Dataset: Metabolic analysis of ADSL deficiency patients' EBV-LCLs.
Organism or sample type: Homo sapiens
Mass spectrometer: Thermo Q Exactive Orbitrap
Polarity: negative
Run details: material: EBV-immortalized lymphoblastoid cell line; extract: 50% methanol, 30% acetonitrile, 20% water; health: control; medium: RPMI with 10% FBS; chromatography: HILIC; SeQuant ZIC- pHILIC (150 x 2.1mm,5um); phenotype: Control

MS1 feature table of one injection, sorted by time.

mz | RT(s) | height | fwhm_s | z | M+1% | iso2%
102.056 | 1348 | 6.7e5 | 14 | - | - | -
144.975 | 1350 | 7.4e5 | 9 | - | - | -
94.993 | 1352 | 2.4e5 | 5 | - | - | -
115.040 | 1353 | 4.2e5 | 172 | - | - | -
125.900 | 1357 | 1.7e5 | 10 | - | - | -
114.936 | 1357 | 7.3e4 | 47 | - | - | -
144.975 | 1358 | 7.3e5 | 9 | 1 | 3 | -
73.030 | 1358 | 4.0e5 | 8 | - | - | -
90.971 | 1359 | 7.5e5 | 5 | - | - | -
96.970 | 1359 | 7.4e5 | 8 | - | - | -
94.993 | 1359 | 2.4e5 | 53 | - | - | -
219.187 | 1359 | 9.9e4 | 56 | - | - | -
138.020 | 1361 | 8.6e5 | 140 | - | - | -
114.056 | 1362 | 2.9e5 | 118 | - | - | -
78.919 | 1362 | 2.6e5 | 22 | - | - | -
96.970 | 1363 | 7.0e5 | 5 | - | - | -
102.056 | 1363 | 6.0e5 | 6 | - | - | -
125.900 | 1363 | 2.0e5 | 9 | - | - | -
105.936 | 1364 | 8.1e5 | 5 | - | - | -
90.971 | 1364 | 7.5e5 | 6 | - | - | -
95.980 | 1364 | 2.6e5 | 106 | - | - | -
105.936 | 1368 | 7.8e5 | 5 | - | - | -
144.975 | 1368 | 7.0e5 | 39 | - | - | -
74.025 | 1369 | 4.1e5 | 31 | - | - | -
98.025 | 1369 | 3.7e5 | 8 | - | - | -
125.900 | 1369 | 1.8e5 | 9 | - | - | -
73.030 | 1371 | 4.5e5 | 18 | - | - | -
105.936 | 1372 | 7.1e5 | 6 | - | - | -
102.056 | 1372 | 5.9e5 | 15 | - | - | -
251.780 | 1373 | 7.2e4 | 130 | - | - | -
397.860 | 1373 | 6.5e4 | 98 | - | - | -
90.971 | 1375 | 6.9e5 | 13 | - | - | -
107.934 | 1375 | 4.1e5 | 69 | - | - | -
105.936 | 1376 | 8.1e5 | 5 | - | - | -
78.919 | 1376 | 2.7e5 | 24 | - | - | -
89.025 | 1378 | 8.1e5 | 46 | - | - | -
84.009 | 1380 | 9.1e5 | 11 | - | - | -
125.900 | 1380 | 1.9e5 | 33 | - | - | -
73.030 | 1382 | 4.3e5 | 13 | - | - | -
90.971 | 1383 | 6.3e5 | 32 | - | - | -
95.980 | 1385 | 2.5e5 | 10 | - | - | -
364.874 | 1386 | 8.2e4 | 20 | - | - | -
105.936 | 1390 | 8.4e5 | 6 | - | - | -
219.167 | 1390 | 9.2e4 | 23 | - | - | -
95.980 | 1391 | 2.6e5 | 23 | - | - | -
114.936 | 1391 | 8.3e4 | 14 | - | - | -
102.056 | 1392 | 6.0e5 | 20 | - | - | -
219.187 | 1394 | 9.3e4 | 19 | - | - | -
105.936 | 1396 | 7.8e5 | 6 | - | - | -
80.917 | 1396 | 3.0e5 | 42 | - | - | -
84.009 | 1397 | 8.2e5 | 5 | - | - | -
73.030 | 1399 | 4.5e5 | 10 | - | - | -
96.970 | 1400 | 6.3e5 | 17 | - | - | -
102.056 | 1405 | 6.1e5 | 6 | - | - | -
114.936 | 1405 | 8.3e4 | 28 | - | - | -
219.164 | 1406 | 1.0e5 | 322 | - | - | -
73.030 | 1408 | 4.4e5 | 15 | - | - | -
76.970 | 1408 | 1.9e5 | 235 | - | - | -
105.936 | 1410 | 8.1e5 | 9 | - | - | -
102.056 | 1410 | 5.9e5 | 8 | - | - | -
98.025 | 1411 | 3.9e5 | 22 | - | - | -
96.970 | 1414 | 6.1e5 | 6 | - | - | -
89.025 | 1415 | 7.7e5 | 11 | - | - | -
102.056 | 1416 | 5.8e5 | 5 | - | - | -
95.980 | 1416 | 2.5e5 | 8 | - | - | -
125.900 | 1418 | 1.9e5 | 8 | - | - | -
90.971 | 1419 | 5.9e5 | 46 | - | - | -
195.906 | 1419 | 2.6e5 | 5 | - | - | -
117.929 | 1419 | 2.5e5 | 5 | - | - | -
143.916 | 1419 | 1.8e5 | 5 | - | - | -
272.884 | 1419 | 1.2e5 | 6 | - | - | -
192.911 | 1419 | 8.2e4 | 8 | - | - | -
96.970 | 1420 | 5.6e5 | 8 | - | - | -
73.030 | 1420 | 4.3e5 | 6 | - | - | -
144.975 | 1425 | 6.6e5 | 29 | - | - | -
102.056 | 1425 | 6.0e5 | 18 | - | - | -
76.970 | 1425 | 1.8e5 | 43 | - | - | -
125.900 | 1425 | 1.6e5 | 20 | - | - | -
105.936 | 1427 | 7.7e5 | 19 | - | - | -
96.970 | 1427 | 5.8e5 | 36 | - | - | -
80.012 | 1427 | 4.0e5 | 24 | - | - | -
114.936 | 1427 | 7.8e4 | 27 | - | - | -
89.025 | 1428 | 7.6e5 | 13 | - | - | -
98.025 | 1432 | 3.8e5 | 10 | - | - | -
73.030 | 1433 | 4.3e5 | 20 | - | - | -
219.208 | 1433 | 7.6e4 | 67 | - | - | -
84.009 | 1436 | 8.8e5 | 18 | - | - | -
89.025 | 1436 | 6.7e5 | 5 | - | - | -
95.980 | 1437 | 2.5e5 | 23 | - | - | -
143.916 | 1437 | 1.2e5 | 8 | - | - | -
117.929 | 1437 | 9.9e4 | 10 | - | - | -
195.906 | 1438 | 1.9e5 | 6 | - | - | -
272.884 | 1438 | 1.2e5 | 8 | - | - | -
219.187 | 1438 | 1.0e5 | 67 | - | - | -
98.025 | 1442 | 3.8e5 | 23 | 1 | 9 | -
105.936 | 1443 | 7.2e5 | 11 | - | - | -
102.056 | 1445 | 6.1e5 | 11 | - | - | -
89.025 | 1446 | 7.2e5 | 15 | - | - | -
95.980 | 1446 | 2.4e5 | 8 | - | - | -
114.936 | 1447 | 8.2e4 | 19 | - | - | -
105.936 | 1448 | 7.8e5 | 20 | - | - | -
125.900 | 1448 | 1.9e5 | 22 | - | - | -
144.975 | 1451 | 6.4e5 | 27 | - | - | -
102.056 | 1451 | 5.5e5 | 8 | - | - | -
89.025 | 1455 | 6.8e5 | 11 | - | - | -
125.900 | 1456 | 1.7e5 | 9 | - | - | -
73.030 | 1457 | 4.2e5 | 20 | - | - | -
95.980 | 1460 | 2.7e5 | 20 | - | - | -
102.056 | 1461 | 5.3e5 | 13 | - | - | -
125.900 | 1461 | 1.8e5 | 10 | - | - | -
142.051 | 1462 | 1.2e5 | 28 | - | - | -
89.025 | 1466 | 7.2e5 | 10 | - | - | -
98.025 | 1466 | 3.8e5 | 11 | 1 | 7 | -
76.970 | 1466 | 1.8e5 | 20 | - | - | -
105.936 | 1467 | 6.3e5 | 10 | - | - | -
98.025 | 1470 | 3.7e5 | 5 | - | - | -
219.185 | 1470 | 1.1e5 | 69 | - | - | -
80.917 | 1471 | 2.7e5 | 66 | - | - | -
94.993 | 1471 | 8.3e4 | 14 | - | - | -
95.980 | 1472 | 2.7e5 | 11 | - | - | -
125.900 | 1472 | 1.7e5 | 11 | - | - | -
102.056 | 1476 | 5.7e5 | 13 | - | - | -
195.906 | 1478 | 2.4e5 | 5 | - | - | -
117.929 | 1478 | 1.6e5 | 5 | - | - | -
272.884 | 1478 | 1.1e5 | 5 | - | - | -
143.916 | 1478 | 1.0e5 | 5 | - | - | -
138.020 | 1479 | 9.1e5 | 38 | - | - | -
80.917 | 1481 | 2.5e5 | 25 | - | - | -
114.936 | 1481 | 8.1e4 | 14 | - | - | -
125.900 | 1483 | 1.8e5 | 6 | - | - | -
84.009 | 1485 | 9.0e5 | 9 | - | - | -
138.020 | 1485 | 8.5e5 | 10 | - | - | -
121.030 | 1485 | 8.4e5 | 46 | - | - | -
73.030 | 1485 | 4.3e5 | 24 | - | - | -
98.025 | 1488 | 3.9e5 | 11 | - | - | -
84.009 | 1491 | 8.9e5 | 6 | - | - | -
144.975 | 1491 | 5.7e5 | 6 | - | - | -
114.936 | 1491 | 8.0e4 | 14 | - | - | -
102.056 | 1494 | 5.5e5 | 11 | - | - | -
73.030 | 1494 | 4.3e5 | 11 | - | - | -
84.009 | 1495 | 8.5e5 | 6 | - | - | -
95.980 | 1497 | 2.7e5 | 18 | - | - | -
